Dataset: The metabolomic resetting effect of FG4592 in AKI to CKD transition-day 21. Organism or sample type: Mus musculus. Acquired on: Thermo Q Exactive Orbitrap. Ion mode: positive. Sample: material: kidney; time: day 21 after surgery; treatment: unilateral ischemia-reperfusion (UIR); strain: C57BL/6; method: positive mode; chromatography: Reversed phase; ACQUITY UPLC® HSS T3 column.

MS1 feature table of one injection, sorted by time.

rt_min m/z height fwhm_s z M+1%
6.76 114.1 8.9e5 35 - -
6.76 786.2 5.7e5 7 - -
6.76 117.1 5.2e5 8 - -
6.76 183.0 3.9e5 4 - -
6.76 140.1 3.3e5 7 - -
6.76 190.1 3.1e5 6 - -
6.76 217.2 3.0e5 29 - -
6.76 195.1 2.8e5 5 - -
6.79 118.1 4.3e6 8 1 17
6.79 137.0 2.4e6 4 1 15
6.79 119.1 2.1e6 6 1 12
6.79 141.0 1.6e6 7 - -
6.79 221.1 7.9e5 36 - -
6.79 243.1 7.0e5 7 - -
6.79 182.0 3.2e5 5 - -
6.79 165.0 2.5e5 5 - -
6.81 301.1 9.9e5 40 - -
6.81 157.0 8.9e5 8 - -
6.81 104.1 8.9e5 35 - -
6.81 130.1 6.7e5 35 - -
6.81 151.1 4.5e5 18 - -
6.81 439.1 3.4e5 13 - -
6.81 128.1 3.3e5 6 - -
6.81 193.1 2.1e5 10 - -
6.84 114.0 1.3e6 8 - -
6.84 111.1 8.7e5 21 - -
6.84 242.2 7.9e5 6 - -
6.84 111.0 7.1e5 9 - -
6.84 129.1 7.0e5 22 - -
6.84 281.1 3.1e5 16 - -
6.84 117.1 2.7e5 12 - -
6.84 733.1 2.3e5 8 - -
6.84 732.9 2.3e5 9 - -
6.84 733.2 2.1e5 9 - -
6.86 709.9 2.8e6 8 - -
6.86 710.1 2.7e6 9 - -
6.86 710.2 2.0e6 9 - -
6.86 709.8 2.0e6 8 - -
6.86 828.3 1.7e6 9 - -
6.86 828.1 1.4e6 11 - -
6.86 621.3 1.3e6 9 - -
6.86 710.3 1.2e6 8 - -
6.86 828.4 1.2e6 9 - -
6.86 827.9 1.1e6 9 - -
6.86 621.4 1.0e6 11 - -
6.86 621.2 8.6e5 9 - -
6.86 709.6 8.2e5 6 - -
6.86 710.5 7.9e5 9 - -
6.86 621.7 6.1e5 8 - -
6.86 827.8 4.6e5 11 - -
6.86 679.2 4.2e5 6 - -
6.86 250.2 4.1e5 6 - -
6.86 621.8 3.8e5 6 - -
6.86 628.0 3.3e5 6 - -
6.86 792.4 3.2e5 6 - -
6.86 621.1 3.2e5 11 - -
6.86 99.5 2.9e5 63 - -
6.86 792.1 2.8e5 9 - -
6.86 110.5 2.3e5 33 - -
6.86 791.9 2.2e5 8 - -
6.86 679.5 2.2e5 5 - -
6.89 293.2 2.6e6 5 - -
6.89 621.6 9.4e5 11 - -
6.89 828.6 6.2e5 11 - -
6.89 679.0 4.2e5 11 - -
6.89 679.3 4.0e5 9 - -
6.89 363.2 3.1e5 6 - -
6.89 231.2 2.6e5 8 - -
6.89 792.3 2.5e5 6 - -
6.89 594.3 2.2e5 9 - -
6.89 627.8 2.1e5 6 - -
6.92 175.1 2.6e6 5 - -
6.92 264.2 1.1e6 6 - -
6.92 478.9 6.5e5 6 - -
6.92 144.1 6.5e5 6 - -
6.92 144.1 5.2e5 9 - -
6.92 527.4 4.8e5 5 - -
6.92 283.2 4.4e5 6 - -
6.92 236.2 4.1e5 5 - -
6.92 264.7 4.0e5 6 - -
6.92 151.1 3.8e5 6 - -
6.92 141.1 2.0e5 22 - -
6.94 574.5 3.5e6 6 - -
6.94 574.7 2.7e6 6 - -
6.94 456.8 2.1e6 6 - -
6.94 502.9 2.0e6 5 1 5
6.94 171.1 2.0e6 6 - -
6.94 574.3 1.9e6 6 1 40
6.94 102.1 1.9e6 17 - -
6.94 456.6 1.8e6 6 - -
6.94 574.9 1.8e6 6 - -
6.94 503.1 1.6e6 5 1 7
6.94 718.1 6.0e5 6 - -
6.94 628.3 3.8e5 6 - -
6.94 237.2 3.3e5 17 - -
6.94 717.6 3.0e5 5 - -
6.94 628.1 2.6e5 9 - -
6.97 132.1 3.8e6 17 1 6
6.97 83.1 3.1e6 18 - -
6.97 107.1 5.3e5 29 1 14
6.97 107.0 4.6e5 174 1 16
6.97 114.1 4.6e5 56 - -
6.97 156.0 4.0e5 35 - -
6.99 123.1 1.4e6 39 - -
6.99 199.2 1.1e6 48 - -
6.99 145.0 1.1e6 46 - -
6.99 102.1 1.0e6 6 - -
6.99 111.1 9.4e5 9 - -
6.99 143.0 7.9e5 232 - -
6.99 224.0 5.9e5 15 1 17
6.99 223.1 4.7e5 25 - -
6.99 157.0 2.6e5 20 - -
6.99 225.1 2.2e5 9 - -
7.02 158.1 2.3e6 6 - -
7.02 263.7 1.6e6 6 - -
7.02 114.1 1.6e6 12 - -
7.02 263.9 9.8e5 6 - -
7.02 224.1 6.6e5 14 1 15
7.02 244.2 6.4e5 12 - -
7.02 526.4 6.3e5 6 - -
7.02 351.2 5.7e5 6 - -
7.02 167.0 4.7e5 12 - -
7.02 164.1 4.6e5 5 - -
7.02 526.9 4.2e5 6 - -
7.02 351.6 2.7e5 6 - -
7.02 117.1 2.3e5 9 - -
7.04 158.1 1.3e6 8 - -
7.04 144.1 7.6e5 6 - -
7.04 155.1 2.4e5 12 - -
7.04 169.1 2.4e5 19 - -
7.07 190.0 2.7e6 34 1 11
7.07 777.9 1.8e6 5 - -
7.07 759.0 1.8e6 6 - -
7.07 759.2 1.2e6 6 - -
7.07 127.0 1.1e6 14 - -
7.07 759.4 1.0e6 6 - -
7.07 290.2 9.8e5 6 - -
7.07 948.2 7.7e5 6 - -
7.07 136.1 7.2e5 9 - -
7.07 948.5 7.1e5 6 - -
7.07 948.7 5.0e5 6 - -
7.07 290.5 4.2e5 6 - -
7.07 759.6 3.9e5 5 - -
7.07 160.1 3.5e5 14 - -
7.07 585.3 2.1e5 8 - -
7.10 113.0 1.3e6 6 - -
7.10 128.1 1.0e6 25 - -
7.10 344.2 4.0e5 6 - -
7.12 146.1 3.8e5 26 - -
7.12 140.1 2.9e5 28 - -
7.12 149.1 2.9e5 6 - -
7.12 271.2 2.4e5 6 - -
7.12 165.1 2.2e5 9 - -
7.12 99.1 2.0e5 21 - -
7.15 114.1 4.2e6 9 1 8
7.15 224.1 7.6e5 9 - -
7.15 194.1 7.2e5 12 - -
7.15 279.1 4.2e5 6 - -
7.15 149.1 4.0e5 6 - -
7.15 222.1 3.9e5 11 - -
7.15 181.1 3.3e5 6 - -
7.15 228.1 3.3e5 9 - -
7.15 200.2 3.2e5 8 - -
7.15 152.1 2.5e5 12 - -
7.15 117.1 2.3e5 12 - -
7.15 172.2 2.2e5 15 - -
7.15 112.1 2.2e5 41 - -
7.17 137.0 3.0e6 28 1 13
7.17 102.1 1.9e6 14 1 6
7.17 127.0 1.2e6 95 - -
7.17 294.1 1.1e6 5 - -
7.17 172.0 8.3e5 234 1 14
7.17 120.1 8.3e5 32 - -
7.17 457.1 7.0e5 6 - -
7.17 129.1 5.9e5 12 - -
7.17 253.2 4.7e5 6 - -
7.17 154.1 3.3e5 12 - -
7.17 172.1 3.1e5 8 - -
7.17 141.1 2.2e5 15 - -
7.17 167.1 2.1e5 15 - -
7.20 132.1 3.9e6 14 1 8
7.20 431.2 1.4e6 5 - -
7.20 431.0 1.4e6 5 - -
7.20 538.8 1.1e6 5 - -
7.20 180.1 9.1e5 6 1 13
7.20 206.1 3.2e5 18 - -
7.20 112.0 2.7e5 37 - -
7.20 222.1 2.5e5 47 - -
7.20 186.1 2.0e5 40 - -
7.22 128.1 3.9e5 11 - -
7.22 129.1 3.6e5 50 - -
7.22 84.1 2.6e5 31 - -
7.22 152.1 2.2e5 6 - -
7.22 125.1 2.1e5 17 - -
7.25 160.1 2.5e6 6 1 8
7.25 137.0 2.4e6 6 - -
7.25 116.1 1.3e6 9 1 5
7.25 458.3 2.9e5 5 - -
7.25 130.2 2.5e5 11 - -
7.25 288.7 2.5e5 8 - -
7.28 275.1 7.5e5 8 - -
7.28 410.1 6.7e5 8 - -
7.28 172.2 2.6e5 6 - -
7.28 110.5 2.2e5 12 - -
7.30 300.2 3.4e6 6 - -
7.30 599.4 2.2e6 6 - -
7.30 324.2 1.7e6 90 - -
7.30 300.7 1.1e6 5 - -
7.30 136.1 8.1e5 40 - -
7.30 194.1 7.2e5 5 - -
7.30 187.1 3.3e5 21 - -
7.30 156.1 2.2e5 31 - -
7.33 246.2 3.0e6 6 1 15
7.33 205.1 2.3e6 41 - -
7.33 144.1 7.8e5 6 - -
7.35 83.1 4.3e6 29 1 4
7.35 320.7 1.4e6 5 - -
7.35 104.1 1.1e6 92 1 6
7.35 222.1 7.8e5 6 - -
7.35 441.8 5.7e5 6 - -
7.35 882.6 3.5e5 9 - -
7.35 174.1 3.3e5 11 - -
7.35 98.1 2.6e5 98 - -
7.35 110.1 2.4e5 99 - -
7.38 132.1 4.0e6 15 1 8
7.38 294.9 1.9e6 9 - -
7.38 200.0 1.5e6 98 - -
7.38 113.0 1.3e6 6 - -
7.38 117.1 1.3e6 6 - -
7.38 144.1 1.0e6 15 - -
7.38 128.1 1.0e6 11 - -
7.38 295.2 9.4e5 6 - -
7.38 130.1 7.2e5 26 - -
7.38 143.0 6.6e5 373 - -
7.38 268.2 6.1e5 9 - -
7.38 167.0 5.8e5 29 - -
7.38 150.1 4.5e5 9 - -
7.38 171.1 3.3e5 8 - -
7.38 157.0 2.8e5 21 - -
7.38 174.1 2.7e5 20 - -
7.38 234.1 2.2e5 6 - -
7.40 170.0 1.1e6 8 - -
7.40 102.1 1.1e6 20 1 10
7.40 166.1 9.1e5 34 1 18
7.40 245.1 8.8e5 11 - -
7.40 138.1 4.5e5 325 - -
7.40 208.1 3.5e5 8 - -
7.40 187.1 3.0e5 9 - -
7.40 154.1 2.1e5 21 - -
7.43 190.0 1.7e6 5 - -
7.43 123.1 1.3e6 38 - -
7.43 107.1 5.3e5 23 - -
7.43 114.1 4.8e5 63 - -
7.43 139.0 4.6e5 14 - -
7.43 172.1 3.8e5 8 - -
7.43 112.0 2.6e5 17 - -
7.43 204.1 2.4e5 41 - -
7.43 169.1 2.2e5 18 - -
7.43 137.1 2.1e5 18 - -
7.43 179.1 2.1e5 18 - -
7.45 171.1 2.0e6 6 1 11
7.45 223.2 1.3e6 9 1 13
7.45 245.1 1.2e6 8 - -
7.45 268.2 1.0e6 6 1 15
7.45 194.1 7.3e5 12 1 9
7.45 217.1 5.6e5 5 - -
7.45 157.0 2.9e5 15 - -
7.45 99.1 2.4e5 26 - -
7.48 171.1 2.0e6 6 1 11
7.48 188.9 9.9e5 5 - -
7.48 129.1 3.3e5 37 - -
7.48 211.0 3.3e5 11 - -
7.48 237.2 3.0e5 11 - -
7.50 150.0 2.2e6 111 1 3
7.50 190.9 1.3e6 6 1 12
7.50 207.0 1.0e6 9 - -
7.50 144.1 9.9e5 15 - -
7.50 208.9 9.4e5 6 - -
7.50 129.1 7.4e5 20 - -
7.50 187.0 4.0e5 5 - -
7.50 245.2 3.9e5 11 - -
7.50 594.6 2.2e5 8 - -
7.53 300.7 3.9e6 6 - -
7.53 599.4 3.9e6 6 1 32
7.53 132.1 3.8e6 15 1 7
7.53 295.2 2.7e6 6 - -
7.53 171.1 2.0e6 6 1 11
7.53 102.1 1.9e6 8 - -
7.53 150.0 1.6e6 9 1 5
7.53 441.8 1.5e6 6 - -
7.53 635.4 7.2e5 5 - -
7.53 284.5 3.8e5 6 - -
7.53 187.1 3.3e5 15 - -
7.53 211.1 3.0e5 8 - -
7.53 125.1 2.3e5 63 - -
7.53 217.2 2.3e5 12 - -
7.55 102.0 1.1e6 8 - -
7.55 111.1 8.7e5 47 1 9
7.55 160.1 8.3e5 8 - -
7.55 284.2 5.2e5 9 - -
7.55 206.1 3.3e5 20 - -
7.55 850.5 3.0e5 8 - -
7.55 84.1 2.8e5 26 - -
7.58 171.1 1.9e6 6 - -
7.58 191.1 4.4e5 9 - -
7.58 151.1 4.2e5 6 - -
7.58 246.2 4.0e5 14 - -
7.58 129.1 3.3e5 6 - -
7.58 444.1 2.4e5 6 - -
7.61 174.0 9.8e5 9 - -
7.61 144.1 8.8e5 9 - -
7.61 119.1 3.2e5 66 - -
7.61 152.1 2.5e5 11 - -
7.63 134.1 5.0e5 8 - -
7.63 237.2 3.1e5 40 - -
7.66 171.1 1.8e6 6 1 12
7.66 147.0 5.5e5 6 - -
7.66 146.1 3.9e5 41 - -
7.66 174.1 3.0e5 6 1 19
7.66 152.1 2.4e5 9 - -
7.66 100.1 2.0e5 14 - -
7.68 137.0 2.9e6 40 1 12
7.68 102.1 1.9e6 6 - -
7.68 224.1 7.5e5 38 1 15
7.68 107.1 4.9e5 15 - -
7.68 171.1 3.4e5 26 - -
7.68 128.1 3.3e5 6 - -
7.71 144.1 8.2e5 9 - -
7.71 263.1 6.3e5 11 1 22
7.71 221.1 3.5e5 8 - -
7.71 154.1 2.1e5 14 - -
7.73 104.1 1.2e6 43 - -
7.73 144.1 6.3e5 9 - -
7.73 151.1 4.7e5 14 - -
7.73 171.1 3.2e5 6 - -
7.73 245.2 2.4e5 8 - -
7.73 158.1 2.1e5 6 - -
7.76 205.1 2.2e6 23 1 14
7.76 188.1 1.8e6 8 - -
7.76 144.1 9.4e5 11 - -
7.76 292.2 3.7e5 19 - -
7.76 169.1 3.2e5 8 - -
7.76 128.1 3.1e5 11 - -
7.78 132.1 3.5e6 6 - -
7.78 226.1 3.5e6 6 1 12
7.78 171.1 2.1e6 6 - -
7.78 188.1 2.1e6 6 - -
7.78 102.1 1.9e6 11 1 6
7.78 102.1 9.3e5 6 1 13
7.78 136.1 8.2e5 23 - -
7.78 128.1 7.8e5 5 - -
7.78 144.1 6.9e5 15 - -
7.78 90.5 4.2e5 37 - -
7.78 267.2 4.1e5 8 - -
7.78 328.2 4.1e5 5 - -
7.78 127.1 3.5e5 8 - -
7.78 312.2 2.9e5 6 - -
7.81 113.0 1.5e6 21 - -
7.81 160.1 8.3e5 8 - -
7.81 188.1 4.2e5 6 - -
7.81 187.1 2.7e5 6 - -
7.84 221.1 3.1e5 5 - -
7.84 292.5 2.7e5 8 - -
7.84 126.1 2.6e5 9 - -
7.86 105.0 3.8e6 6 1 7
7.86 118.1 3.1e6 6 - -
7.86 171.1 1.8e6 5 1 11
7.86 102.1 1.1e6 20 - -
7.86 181.1 1.1e6 6 1 12
7.86 176.1 2.4e5 5 - -
7.89 180.1 4.1e6 5 - -
7.89 194.1 7.9e5 32 - -
7.89 223.1 4.7e5 17 - -
7.89 375.1 4.3e5 6 - -
7.89 134.1 2.9e5 12 - -
7.89 141.1 2.7e5 20 - -
7.89 191.1 2.4e5 44 - -
7.89 217.2 2.2e5 17 - -
7.91 171.1 2.1e6 17 1 9
7.91 224.1 7.7e5 12 - -
7.91 699.4 4.4e5 11 1 42
7.91 206.1 2.8e5 11 - -
7.91 174.1 2.6e5 29 - -
7.91 350.7 2.5e5 6 - -
7.94 187.1 3.1e5 15 - -
7.94 131.5 3.1e5 8 - -
7.96 226.1 4.0e6 6 - -
7.96 416.2 3.2e6 5 1 21
7.96 113.0 1.3e6 6 - -
7.96 144.1 9.0e5 23 - -
7.96 128.1 7.6e5 6 - -
7.96 252.1 2.6e5 11 - -
7.96 169.1 2.3e5 11 - -
7.96 202.1 2.2e5 8 - -
7.99 102.1 1.8e6 5 - -
7.99 120.1 4.7e5 18 - -
7.99 177.1 3.6e5 8 - -
7.99 129.1 3.1e5 15 - -
7.99 219.1 2.3e5 8 - -
8.01 132.1 3.4e6 12 1 8
